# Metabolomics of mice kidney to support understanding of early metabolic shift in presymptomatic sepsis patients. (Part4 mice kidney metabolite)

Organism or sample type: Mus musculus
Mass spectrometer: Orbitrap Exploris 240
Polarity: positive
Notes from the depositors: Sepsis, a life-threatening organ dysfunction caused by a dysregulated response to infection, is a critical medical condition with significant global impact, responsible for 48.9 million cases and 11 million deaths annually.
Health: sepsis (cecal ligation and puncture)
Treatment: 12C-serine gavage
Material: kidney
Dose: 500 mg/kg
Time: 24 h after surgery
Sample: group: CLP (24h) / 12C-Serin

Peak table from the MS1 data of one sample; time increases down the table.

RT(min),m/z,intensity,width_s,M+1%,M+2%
7.01,761.022,6.9e5,3,-,-
7.01,299.110,6.5e5,3,-,-
7.01,522.960,5.5e5,3,-,-
7.01,760.823,5.4e5,3,-,-
7.01,219.123,3.9e5,3,-,-
7.01,665.708,3.8e5,3,-,-
7.01,589.325,3.6e5,3,-,-
7.01,724.543,3.0e5,3,-,-
7.01,557.283,2.8e5,3,-,-
7.02,627.350,2.0e6,3,-,-
7.02,627.150,2.0e6,4,-,-
7.02,783.434,1.6e6,4,148,-
7.02,390.740,1.2e6,3,-,-
7.02,626.949,1.2e6,3,18,-
7.02,627.551,1.2e6,3,-,-
7.02,585.373,1.2e6,3,-,-
7.02,227.212,7.8e5,3,-,-
7.02,570.847,6.7e5,3,80,-
7.02,627.751,6.5e5,3,-,-
7.02,772.383,5.7e5,3,92,-
7.02,522.792,5.4e5,3,-,-
7.02,609.312,5.4e5,2,-,-
7.02,789.180,3.8e5,3,-,-
7.02,317.125,3.6e5,5,-,-
7.02,753.656,3.0e5,3,-,-
7.03,625.896,2.2e6,3,72,-
7.03,778.432,2.1e6,3,150,-
7.03,787.189,2.0e6,4,50,-
7.03,252.121,1.1e6,3,-,-
7.03,364.223,9.9e5,3,-,-
7.03,662.823,9.8e5,3,62,-
7.03,823.938,8.7e5,3,-,-
7.03,736.865,8.6e5,3,73,-
7.03,131.049,7.8e5,3,-,-
7.03,563.809,5.5e5,3,-,-
7.03,762.412,5.1e5,3,149,-
7.03,823.685,4.7e5,6,150,-
7.03,386.205,4.6e5,3,-,-
7.03,914.492,4.4e5,2,-,-
7.03,801.408,4.2e5,3,-,-
7.03,429.211,2.6e5,4,-,-
7.04,787.440,1.9e6,4,-,-
7.04,630.153,1.4e6,4,-,-
7.04,629.953,1.4e6,4,-,-
7.04,299.140,1.1e6,3,-,-
7.04,630.354,9.8e5,3,-,-
7.04,786.939,9.3e5,3,60,-
7.04,629.752,7.9e5,3,-,-
7.04,774.016,6.8e5,3,-,-
7.04,445.287,5.8e5,3,-,-
7.04,630.554,5.3e5,3,-,-
7.04,441.308,4.7e5,3,-,-
7.04,69.070,4.5e5,3,-,-
7.04,635.841,4.5e5,3,118,-
7.04,525.128,4.1e5,3,-,-
7.04,774.617,3.7e5,3,-,-
7.04,398.208,3.4e5,3,-,-
7.04,829.692,3.1e5,3,-,-
7.04,829.949,2.6e5,3,-,-
7.05,967.518,1.0e6,3,-,-
7.05,203.121,1.0e6,3,-,-
7.05,967.267,7.8e5,3,93,-
7.05,342.239,7.0e5,3,-,-
7.05,741.413,6.6e5,3,-,-
7.05,774.417,6.4e5,5,-,-
7.05,774.215,6.1e5,3,-,-
7.05,968.020,3.4e5,3,-,-
7.05,213.110,3.2e5,5,-,-
7.05,847.456,3.1e5,3,-,-
7.07,325.222,5.4e5,5,-,-
7.07,785.105,3.9e5,5,-,-
7.07,673.375,3.2e5,5,-,-
7.07,229.143,2.8e5,3,-,-
7.08,721.066,2.0e6,3,123,-
7.08,311.143,1.7e6,3,-,-
7.08,865.278,1.7e6,3,-,-
7.08,865.480,1.6e6,3,-,-
7.08,865.077,1.4e6,3,-,-
7.08,721.567,1.4e6,3,-,-
7.08,720.898,1.2e6,3,30,-
7.08,376.225,1.1e6,7,23,-
7.08,864.876,7.7e5,3,74,-
7.08,865.679,7.6e5,3,-,-
7.08,407.229,5.9e5,2,-,-
7.08,602.623,5.7e5,3,87,-
7.08,683.386,5.5e5,3,89,-
7.08,789.852,5.1e5,3,-,-
7.08,903.431,4.9e5,3,116,-
7.08,677.132,4.2e5,4,-,-
7.08,682.881,4.1e5,3,164,-
7.08,708.360,3.8e5,3,-,-
7.08,707.391,3.0e5,3,-,-
7.09,769.335,2.2e6,3,-,-
7.09,769.061,2.1e6,3,-,-
7.09,769.152,2.1e6,3,-,-
7.09,769.426,1.9e6,4,-,-
7.09,506.830,1.6e6,3,55,-
7.09,756.422,1.5e6,3,54,-
7.09,705.224,1.1e6,3,32,-
7.09,443.323,1.1e6,3,-,-
7.09,705.307,1.1e6,5,-,-
7.09,940.184,9.0e5,3,-,-
7.09,819.454,8.8e5,5,121,-
7.09,939.739,8.8e5,3,120,-
7.09,768.880,8.0e5,3,-,-
7.09,819.655,7.8e5,3,-,-
7.09,819.251,7.7e5,3,-,-
7.09,739.921,7.3e5,3,85,-
7.09,723.401,7.1e5,3,-,-
7.09,939.629,5.7e5,3,263,-
7.09,771.243,5.5e5,3,-,-
7.09,723.150,5.2e5,3,-,-
7.09,774.055,5.0e5,3,-,-
7.09,472.313,4.7e5,3,-,-
7.09,848.165,4.6e5,3,-,-
7.09,782.108,4.4e5,4,99,-
7.09,818.947,4.3e5,3,-,-
7.09,694.890,4.1e5,4,-,-
7.09,530.301,4.0e5,4,-,-
7.09,771.150,3.9e5,3,-,-
7.09,811.455,3.5e5,3,-,-
7.09,856.119,3.0e5,4,-,-
7.09,847.964,2.5e5,7,138,-
7.10,449.276,2.1e6,3,25,-
7.10,825.212,1.9e6,3,-,-
7.10,771.945,1.7e6,3,-,-
7.10,845.766,1.7e6,4,132,-
7.10,86.096,1.7e6,4,-,-
7.10,824.963,1.6e6,3,73,-
7.10,812.942,1.5e6,3,80,-
7.10,769.517,1.4e6,3,50,-
7.10,768.970,1.4e6,5,-,-
7.10,939.851,1.3e6,3,-,-
7.10,705.140,1.3e6,3,-,-
7.10,471.258,1.1e6,3,-,-
7.10,838.927,1.1e6,3,-,-
7.10,846.467,1.1e6,3,54,33
7.10,616.388,1.0e6,3,97,-
7.10,824.710,9.4e5,3,-,-
7.10,146.060,8.4e5,3,-,-
7.10,825.713,8.1e5,3,-,-
7.10,819.715,7.5e5,3,137,-
7.10,769.607,7.4e5,3,50,-
7.10,551.958,6.8e5,3,-,-
7.10,705.057,6.3e5,3,111,-
7.10,694.639,5.9e5,3,-,-
7.10,819.050,5.7e5,3,61,-
7.10,769.698,5.7e5,4,-,-
7.10,705.474,5.6e5,4,-,-
7.10,655.972,5.6e5,3,-,-
7.10,771.334,5.5e5,3,-,-
7.10,851.460,5.5e5,3,-,-
7.10,664.332,5.5e5,3,68,-
7.10,847.367,4.6e5,4,71,-
7.10,847.269,4.2e5,4,-,-
7.10,705.557,3.5e5,3,-,-
7.10,804.798,3.5e5,4,-,-
7.10,704.972,3.3e5,4,-,-
7.10,744.773,3.2e5,3,-,-
7.10,939.517,3.2e5,4,-,-
7.10,846.664,2.6e5,3,-,-
7.11,186.112,1.7e6,3,-,-
7.11,837.723,1.4e6,3,59,-
7.11,784.939,1.3e6,3,52,-
7.11,670.581,1.2e6,3,-,-
7.11,837.974,1.2e6,3,-,-
7.11,670.380,1.2e6,3,-,-
7.11,656.172,1.1e6,3,-,-
7.11,748.051,1.0e6,3,89,-
7.11,656.374,9.0e5,3,-,-
7.11,784.689,8.4e5,3,102,-
7.11,511.328,8.3e5,3,-,-
7.11,838.774,7.8e5,3,-,-
7.11,88.021,6.5e5,3,-,-
7.11,837.474,6.4e5,3,43,-
7.11,629.334,6.3e5,3,-,-
7.11,670.781,6.1e5,3,-,-
7.11,670.179,5.1e5,3,-,-
7.11,759.999,4.7e5,3,-,-
7.11,628.832,4.0e5,3,-,-
7.12,241.204,2.2e6,3,-,-
7.12,146.117,1.8e6,5,-,-
7.12,698.907,1.2e6,3,92,-
7.12,777.019,1.2e6,3,-,-
7.12,752.678,1.1e6,3,70,-
7.12,971.021,9.8e5,3,-,-
7.12,970.773,9.6e5,3,78,-
7.12,776.817,8.6e5,3,-,-
7.12,629.083,8.5e5,3,-,-
7.12,752.429,7.8e5,4,122,-
7.12,544.317,7.4e5,4,-,-
7.12,796.108,5.5e5,3,143,-
7.12,297.158,5.3e5,3,-,-
7.12,971.522,5.0e5,3,-,-
7.12,639.210,4.8e5,3,-,-
7.12,853.450,4.3e5,3,-,-
7.12,227.175,3.7e5,5,-,-
7.12,199.180,3.1e5,5,-,-
7.13,894.492,2.2e6,3,-,-
7.13,821.460,2.0e6,3,79,-
